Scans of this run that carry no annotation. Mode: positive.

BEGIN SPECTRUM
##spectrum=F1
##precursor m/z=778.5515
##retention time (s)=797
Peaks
	151.184 [5]
	157.104 [7]
	177.116 [8]
	184.077 [100]
	272.706 [5]
	361.280 [11]
	389.314 [5]
	639.584 [8]
	760.872 [5]
	778.555 [19]
END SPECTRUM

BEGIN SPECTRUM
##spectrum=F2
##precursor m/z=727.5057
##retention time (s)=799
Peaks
	175.127 [13]
	177.110 [13]
	184.070 [14]
	184.890 [13]
	307.298 [17]
	339.290 [81]
	340.301 [14]
	392.293 [45]
	453.360 [13]
	727.510 [100]
END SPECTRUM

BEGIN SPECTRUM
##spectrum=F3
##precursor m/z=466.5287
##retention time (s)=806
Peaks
	169.055 [10]
	186.970 [11]
	203.143 [11]
	243.045 [13]
	246.938 [10]
	252.106 [13]
	259.911 [11]
	306.994 [13]
	463.293 [13]
	466.533 [100]
END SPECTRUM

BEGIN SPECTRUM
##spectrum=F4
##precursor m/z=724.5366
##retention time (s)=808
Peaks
	141.166 [20]
	184.076 [27]
	266.286 [33]
	279.274 [18]
	361.278 [100]
	362.280 [54]
	364.264 [31]
	583.510 [26]
	721.496 [20]
	721.826 [26]
END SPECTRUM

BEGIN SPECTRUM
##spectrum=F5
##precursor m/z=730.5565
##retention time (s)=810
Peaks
	184.069 [27]
	294.310 [10]
	307.289 [14]
	339.280 [100]
	340.286 [12]
	341.284 [8]
	367.310 [9]
	392.282 [20]
	727.488 [17]
	727.994 [9]
END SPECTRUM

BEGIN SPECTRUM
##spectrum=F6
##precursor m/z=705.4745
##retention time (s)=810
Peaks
	117.090 [15]
	184.068 [100]
	220.172 [23]
	313.262 [34]
	322.227 [12]
	331.199 [13]
	467.284 [13]
	641.919 [15]
	702.464 [14]
	705.473 [66]
END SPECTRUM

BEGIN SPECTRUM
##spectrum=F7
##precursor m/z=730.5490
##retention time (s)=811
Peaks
	121.095 [10]
	184.068 [46]
	294.307 [10]
	339.278 [100]
	340.283 [40]
	392.284 [20]
	393.287 [9]
	589.532 [12]
	727.481 [16]
	728.487 [10]
END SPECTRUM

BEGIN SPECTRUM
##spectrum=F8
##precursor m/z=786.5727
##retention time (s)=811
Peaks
	184.068 [100]
	185.073 [5]
	205.138 [5]
	265.243 [7]
	284.810 [7]
	481.285 [5]
	605.534 [15]
	784.531 [9]
	784.852 [6]
	785.038 [5]
END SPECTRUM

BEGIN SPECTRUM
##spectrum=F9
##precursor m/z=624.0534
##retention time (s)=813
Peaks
	393.981 [4]
	413.989 [2]
	456.001 [3]
	476.009 [4]
	478.004 [7]
	540.021 [12]
	541.028 [2]
	558.031 [4]
	622.049 [100]
	624.054 [3]
END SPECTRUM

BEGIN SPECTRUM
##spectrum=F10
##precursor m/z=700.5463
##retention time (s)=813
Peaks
	141.168 [17]
	177.116 [22]
	279.277 [30]
	337.282 [100]
	339.294 [26]
	364.273 [20]
	484.385 [16]
	697.822 [18]
	698.500 [21]
	699.006 [24]
END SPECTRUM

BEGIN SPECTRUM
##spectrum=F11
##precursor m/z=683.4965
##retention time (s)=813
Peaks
	133.092 [27]
	144.083 [14]
	177.119 [20]
	213.116 [16]
	243.181 [22]
	331.223 [18]
	431.279 [14]
	513.333 [16]
	681.832 [15]
	683.502 [100]
END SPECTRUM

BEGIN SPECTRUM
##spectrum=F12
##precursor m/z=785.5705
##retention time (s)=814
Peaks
	117.093 [9]
	147.120 [7]
	177.114 [10]
	184.078 [100]
	185.086 [10]
	522.264 [6]
	605.558 [8]
	741.829 [6]
	784.062 [5]
	785.571 [43]
END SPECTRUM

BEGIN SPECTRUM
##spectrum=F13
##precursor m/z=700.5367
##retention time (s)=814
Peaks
	110.106 [14]
	133.103 [18]
	184.074 [14]
	279.275 [15]
	337.280 [100]
	338.284 [24]
	364.262 [17]
	697.494 [16]
	697.809 [19]
	698.495 [53]
END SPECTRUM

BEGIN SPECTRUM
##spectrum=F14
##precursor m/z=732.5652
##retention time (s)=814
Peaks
	133.088 [10]
	155.011 [6]
	184.077 [100]
	307.306 [13]
	313.282 [9]
	339.294 [64]
	340.299 [24]
	392.298 [13]
	475.313 [8]
	730.518 [8]
END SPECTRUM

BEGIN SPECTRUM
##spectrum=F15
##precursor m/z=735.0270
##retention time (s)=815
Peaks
	121.102 [9]
	147.104 [8]
	184.076 [100]
	185.078 [13]
	227.184 [9]
	339.291 [9]
	340.302 [10]
	688.812 [9]
	731.828 [12]
	735.026 [55]
END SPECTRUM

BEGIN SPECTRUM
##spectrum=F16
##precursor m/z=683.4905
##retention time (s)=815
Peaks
	133.085 [18]
	141.169 [18]
	177.118 [25]
	200.102 [19]
	324.217 [15]
	395.317 [15]
	659.871 [15]
	681.493 [25]
	681.958 [15]
	683.490 [100]
END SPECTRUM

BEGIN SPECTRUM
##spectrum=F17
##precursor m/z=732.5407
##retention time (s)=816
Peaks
	117.088 [8]
	141.162 [8]
	184.072 [100]
	339.286 [53]
	340.290 [18]
	392.289 [8]
	589.547 [10]
	677.798 [8]
	678.112 [9]
	730.821 [12]
END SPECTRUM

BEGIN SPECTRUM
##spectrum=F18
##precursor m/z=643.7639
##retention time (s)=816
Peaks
	165.134 [25]
	188.102 [26]
	193.132 [25]
	285.168 [23]
	287.149 [23]
	409.758 [24]
	583.394 [34]
	624.406 [23]
	641.906 [28]
	643.766 [100]
END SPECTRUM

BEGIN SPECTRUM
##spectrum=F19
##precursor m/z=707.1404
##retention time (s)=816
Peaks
	103.072 [31]
	177.111 [45]
	184.072 [100]
	324.235 [24]
	357.067 [29]
	389.294 [25]
	437.776 [35]
	621.419 [27]
	705.482 [73]
	707.139 [34]
END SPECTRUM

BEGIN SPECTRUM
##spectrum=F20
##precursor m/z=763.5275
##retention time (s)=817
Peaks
	133.086 [25]
	141.163 [20]
	184.070 [53]
	205.137 [13]
	210.114 [13]
	395.311 [16]
	577.508 [15]
	578.509 [14]
	761.170 [20]
	763.526 [100]
END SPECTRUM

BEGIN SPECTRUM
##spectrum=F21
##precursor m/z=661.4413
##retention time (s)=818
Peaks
	133.084 [19]
	144.069 [27]
	177.107 [15]
	346.213 [12]
	658.081 [17]
	658.753 [16]
	659.076 [17]
	659.412 [16]
	659.505 [13]
	661.443 [100]
END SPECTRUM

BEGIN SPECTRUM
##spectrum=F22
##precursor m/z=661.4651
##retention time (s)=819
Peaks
	133.084 [13]
	199.092 [15]
	387.238 [14]
	652.942 [13]
	658.107 [13]
	658.448 [21]
	658.767 [19]
	659.105 [16]
	659.434 [15]
	661.467 [100]
END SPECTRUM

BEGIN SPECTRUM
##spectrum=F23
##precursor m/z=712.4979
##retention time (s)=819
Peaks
	101.058 [8]
	117.091 [16]
	151.071 [9]
	172.108 [9]
	257.244 [12]
	284.811 [8]
	512.818 [8]
	693.083 [11]
	709.151 [12]
	712.497 [100]
END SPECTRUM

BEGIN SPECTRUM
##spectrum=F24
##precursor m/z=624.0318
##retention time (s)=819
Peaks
	393.967 [4]
	413.977 [2]
	415.972 [2]
	455.983 [3]
	475.990 [3]
	477.987 [6]
	540.005 [12]
	558.013 [6]
	622.027 [100]
	624.031 [3]
END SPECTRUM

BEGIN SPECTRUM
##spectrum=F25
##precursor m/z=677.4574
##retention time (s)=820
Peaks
	133.083 [27]
	141.162 [22]
	177.108 [24]
	199.096 [24]
	213.106 [23]
	377.212 [24]
	389.261 [25]
	632.442 [24]
	675.477 [36]
	677.459 [100]
END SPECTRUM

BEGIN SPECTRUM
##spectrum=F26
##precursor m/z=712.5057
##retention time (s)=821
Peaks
	117.089 [7]
	177.119 [6]
	237.175 [7]
	257.192 [8]
	257.252 [9]
	279.205 [7]
	284.820 [7]
	447.301 [7]
	679.465 [10]
	712.508 [100]
END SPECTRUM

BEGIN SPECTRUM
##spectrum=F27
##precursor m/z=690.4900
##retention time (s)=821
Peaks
	117.091 [26]
	190.906 [17]
	199.095 [13]
	254.150 [13]
	687.407 [14]
	687.466 [26]
	688.130 [15]
	688.481 [13]
	688.800 [16]
	690.493 [100]
END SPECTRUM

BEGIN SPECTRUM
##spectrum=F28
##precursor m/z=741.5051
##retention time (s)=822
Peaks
	133.084 [15]
	175.130 [14]
	184.068 [18]
	205.142 [9]
	264.189 [10]
	687.104 [11]
	721.477 [13]
	737.509 [11]
	739.472 [11]
	741.503 [100]
END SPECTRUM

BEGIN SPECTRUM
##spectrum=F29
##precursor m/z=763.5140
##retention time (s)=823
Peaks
	184.069 [22]
	293.723 [7]
	387.225 [8]
	570.504 [8]
	711.622 [8]
	760.174 [19]
	760.669 [9]
	761.160 [18]
	761.493 [9]
	763.519 [100]
END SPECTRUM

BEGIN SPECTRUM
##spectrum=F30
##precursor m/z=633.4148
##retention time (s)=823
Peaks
	166.091 [34]
	239.144 [34]
	242.182 [36]
	417.344 [31]
	424.296 [30]
	447.245 [37]
	566.050 [30]
	569.360 [37]
	631.181 [31]
	633.411 [100]
END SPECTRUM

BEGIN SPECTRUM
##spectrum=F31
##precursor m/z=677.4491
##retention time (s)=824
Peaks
	144.075 [14]
	157.105 [19]
	199.200 [25]
	279.194 [14]
	375.229 [16]
	438.275 [14]
	444.256 [14]
	657.901 [14]
	675.486 [16]
	677.446 [100]
END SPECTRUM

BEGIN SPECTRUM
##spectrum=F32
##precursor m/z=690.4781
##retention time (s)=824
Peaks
	177.114 [18]
	199.206 [11]
	271.210 [9]
	473.301 [11]
	551.490 [13]
	679.445 [10]
	687.451 [11]
	687.800 [14]
	688.124 [16]
	690.477 [100]
END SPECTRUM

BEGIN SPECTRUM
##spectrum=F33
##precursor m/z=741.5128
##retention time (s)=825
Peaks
	117.090 [30]
	175.131 [28]
	184.070 [30]
	199.200 [22]
	347.742 [23]
	467.796 [19]
	696.799 [22]
	697.121 [36]
	697.467 [29]
	741.511 [100]
END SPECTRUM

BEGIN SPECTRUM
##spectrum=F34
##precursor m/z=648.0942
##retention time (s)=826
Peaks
	190.115 [62]
	194.113 [67]
	199.202 [74]
	294.701 [62]
	373.214 [100]
	502.320 [65]
	579.339 [65]
	613.760 [66]
	640.423 [67]
	646.451 [74]
END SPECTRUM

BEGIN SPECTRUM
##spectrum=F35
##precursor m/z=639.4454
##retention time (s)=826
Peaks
	117.089 [10]
	141.159 [13]
	199.089 [12]
	265.184 [10]
	285.818 [10]
	473.208 [17]
	473.302 [10]
	511.392 [12]
	562.551 [11]
	639.447 [100]
END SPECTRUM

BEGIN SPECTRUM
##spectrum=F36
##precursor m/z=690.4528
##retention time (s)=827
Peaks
	103.068 [9]
	117.085 [13]
	199.195 [7]
	505.304 [8]
	686.755 [9]
	687.105 [9]
	687.242 [9]
	687.432 [9]
	687.762 [12]
	690.450 [100]
END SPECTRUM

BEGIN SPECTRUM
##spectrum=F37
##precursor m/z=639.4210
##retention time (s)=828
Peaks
	191.011 [11]
	274.147 [12]
	317.166 [13]
	472.658 [11]
	474.179 [12]
	586.349 [11]
	602.901 [11]
	618.707 [13]
	637.506 [12]
	639.418 [100]
END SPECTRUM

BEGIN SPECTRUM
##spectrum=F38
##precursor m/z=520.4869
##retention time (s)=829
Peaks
	101.068 [11]
	115.056 [10]
	184.201 [10]
	252.256 [11]
	264.257 [100]
	264.320 [15]
	265.260 [17]
	266.250 [11]
	270.145 [10]
	282.268 [29]
END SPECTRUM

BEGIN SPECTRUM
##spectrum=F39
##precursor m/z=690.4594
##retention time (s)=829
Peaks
	133.079 [13]
	199.084 [11]
	317.184 [12]
	323.220 [12]
	331.189 [14]
	633.394 [14]
	687.106 [16]
	687.440 [28]
	687.767 [20]
	690.460 [100]
END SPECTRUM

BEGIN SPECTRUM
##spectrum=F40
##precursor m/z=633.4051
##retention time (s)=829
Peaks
	144.076 [18]
	194.116 [18]
	221.161 [18]
	235.164 [18]
	285.253 [18]
	416.263 [18]
	467.316 [19]
	532.328 [28]
	631.429 [37]
	633.404 [100]
END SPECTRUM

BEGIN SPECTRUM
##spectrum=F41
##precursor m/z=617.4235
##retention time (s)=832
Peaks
	133.083 [14]
	177.103 [11]
	393.962 [20]
	455.972 [13]
	475.980 [13]
	477.972 [24]
	539.988 [31]
	558.003 [15]
	615.506 [11]
	617.427 [100]
END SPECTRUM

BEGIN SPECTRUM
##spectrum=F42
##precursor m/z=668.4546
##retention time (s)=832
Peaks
	141.159 [11]
	191.121 [12]
	243.222 [12]
	248.102 [10]
	279.193 [12]
	284.807 [21]
	502.808 [10]
	546.345 [11]
	666.481 [11]
	668.453 [100]
END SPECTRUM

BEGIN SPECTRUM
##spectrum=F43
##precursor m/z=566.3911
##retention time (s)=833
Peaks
	133.082 [9]
	174.079 [11]
	189.073 [8]
	240.226 [9]
	243.214 [8]
	263.249 [10]
	269.262 [8]
	327.219 [10]
	349.185 [10]
	566.391 [100]
END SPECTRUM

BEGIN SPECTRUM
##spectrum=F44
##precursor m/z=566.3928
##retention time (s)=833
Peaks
	96.946 [5]
	141.158 [5]
	207.002 [6]
	244.969 [6]
	255.194 [6]
	264.266 [6]
	280.823 [6]
	282.269 [12]
	563.365 [13]
	566.392 [100]
END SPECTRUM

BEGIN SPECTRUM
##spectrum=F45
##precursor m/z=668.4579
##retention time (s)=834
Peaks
	141.160 [10]
	199.199 [7]
	210.125 [7]
	235.159 [7]
	257.237 [13]
	401.243 [6]
	571.410 [9]
	621.999 [6]
	645.441 [8]
	668.456 [100]
END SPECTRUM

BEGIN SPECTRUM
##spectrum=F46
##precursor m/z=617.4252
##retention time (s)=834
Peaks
	287.942 [9]
	393.960 [12]
	455.980 [9]
	475.980 [14]
	477.972 [13]
	478.963 [10]
	539.988 [26]
	557.994 [11]
	614.065 [15]
	617.428 [100]
END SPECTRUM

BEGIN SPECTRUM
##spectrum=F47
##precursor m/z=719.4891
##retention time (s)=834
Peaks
	177.108 [13]
	459.288 [8]
	677.436 [7]
	697.439 [8]
	716.133 [9]
	716.471 [22]
	716.803 [10]
	717.134 [9]
	717.469 [21]
	719.488 [100]
END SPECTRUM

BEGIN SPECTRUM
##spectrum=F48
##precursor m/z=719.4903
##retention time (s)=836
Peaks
	177.106 [9]
	301.286 [9]
	697.136 [9]
	714.206 [9]
	716.138 [17]
	716.474 [12]
	716.808 [19]
	717.134 [12]
	717.802 [16]
	719.493 [100]
END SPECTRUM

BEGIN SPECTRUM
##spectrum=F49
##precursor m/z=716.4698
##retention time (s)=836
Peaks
	97.099 [29]
	141.160 [44]
	199.202 [48]
	243.119 [30]
	417.229 [35]
	617.442 [32]
	712.984 [42]
	713.477 [69]
	713.970 [65]
	716.468 [100]
END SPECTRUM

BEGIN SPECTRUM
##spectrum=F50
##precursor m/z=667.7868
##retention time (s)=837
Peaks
	101.096 [20]
	133.086 [19]
	173.986 [20]
	177.110 [20]
	242.185 [21]
	257.246 [36]
	622.037 [18]
	625.428 [19]
	662.172 [22]
	667.786 [100]
END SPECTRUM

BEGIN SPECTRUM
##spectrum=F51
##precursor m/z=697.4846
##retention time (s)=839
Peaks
	117.087 [13]
	133.082 [12]
	190.904 [11]
	281.847 [10]
	355.211 [12]
	445.276 [11]
	463.243 [11]
	653.794 [17]
	695.563 [10]
	697.487 [100]
END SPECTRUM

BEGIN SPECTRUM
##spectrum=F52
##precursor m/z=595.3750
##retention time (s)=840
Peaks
	117.079 [13]
	141.152 [15]
	239.123 [9]
	342.751 [9]
	373.193 [9]
	459.255 [9]
	473.104 [9]
	531.335 [9]
	593.472 [10]
	595.376 [100]
END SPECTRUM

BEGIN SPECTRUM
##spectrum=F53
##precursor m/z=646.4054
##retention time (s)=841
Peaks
	141.152 [11]
	177.092 [12]
	255.138 [9]
	367.227 [8]
	373.191 [8]
	464.274 [8]
	643.385 [12]
	643.718 [12]
	644.050 [10]
	646.407 [100]
END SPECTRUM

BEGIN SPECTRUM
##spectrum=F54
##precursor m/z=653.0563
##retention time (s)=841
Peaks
	177.100 [34]
	300.705 [28]
	308.217 [28]
	387.203 [28]
	444.061 [25]
	476.252 [24]
	496.291 [25]
	513.333 [29]
	596.358 [32]
	653.051 [100]
END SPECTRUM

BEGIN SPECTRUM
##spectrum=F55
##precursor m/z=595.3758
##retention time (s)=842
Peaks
	97.015 [4]
	146.085 [6]
	187.094 [4]
	199.186 [4]
	226.940 [4]
	396.205 [4]
	407.088 [4]
	462.230 [4]
	468.748 [4]
	595.377 [100]
END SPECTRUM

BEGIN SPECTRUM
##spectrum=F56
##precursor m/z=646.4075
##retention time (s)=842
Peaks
	177.095 [5]
	217.061 [5]
	230.125 [6]
	558.266 [5]
	558.877 [6]
	643.049 [7]
	643.711 [8]
	644.037 [9]
	644.372 [10]
	646.404 [100]
END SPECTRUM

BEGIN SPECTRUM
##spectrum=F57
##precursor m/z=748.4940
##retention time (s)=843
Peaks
	191.116 [13]
	301.200 [15]
	316.711 [11]
	445.254 [11]
	588.081 [11]
	662.727 [10]
	745.475 [13]
	745.789 [12]
	746.788 [16]
	748.496 [100]
END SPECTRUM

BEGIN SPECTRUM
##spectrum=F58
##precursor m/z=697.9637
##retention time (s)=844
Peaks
	115.071 [11]
	117.083 [12]
	133.081 [11]
	141.157 [12]
	158.959 [10]
	177.103 [9]
	199.202 [12]
	226.938 [10]
	679.436 [10]
	697.964 [100]
END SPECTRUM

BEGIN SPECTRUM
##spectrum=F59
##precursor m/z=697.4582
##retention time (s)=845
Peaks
	117.085 [6]
	133.081 [5]
	186.123 [6]
	205.099 [5]
	221.127 [7]
	277.150 [6]
	673.418 [6]
	678.103 [8]
	695.425 [5]
	697.459 [100]
END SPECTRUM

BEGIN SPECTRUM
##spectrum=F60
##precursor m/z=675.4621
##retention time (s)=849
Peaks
	249.183 [6]
	296.258 [6]
	493.093 [6]
	508.340 [7]
	672.116 [12]
	672.441 [17]
	672.779 [12]
	673.105 [8]
	673.434 [8]
	675.464 [100]
END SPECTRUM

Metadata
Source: Homo sapiens
MS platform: maXis
Preparation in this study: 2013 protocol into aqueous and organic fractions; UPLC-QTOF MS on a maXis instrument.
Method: aqueous extract, maXis
Material: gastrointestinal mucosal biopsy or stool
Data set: Human dataset
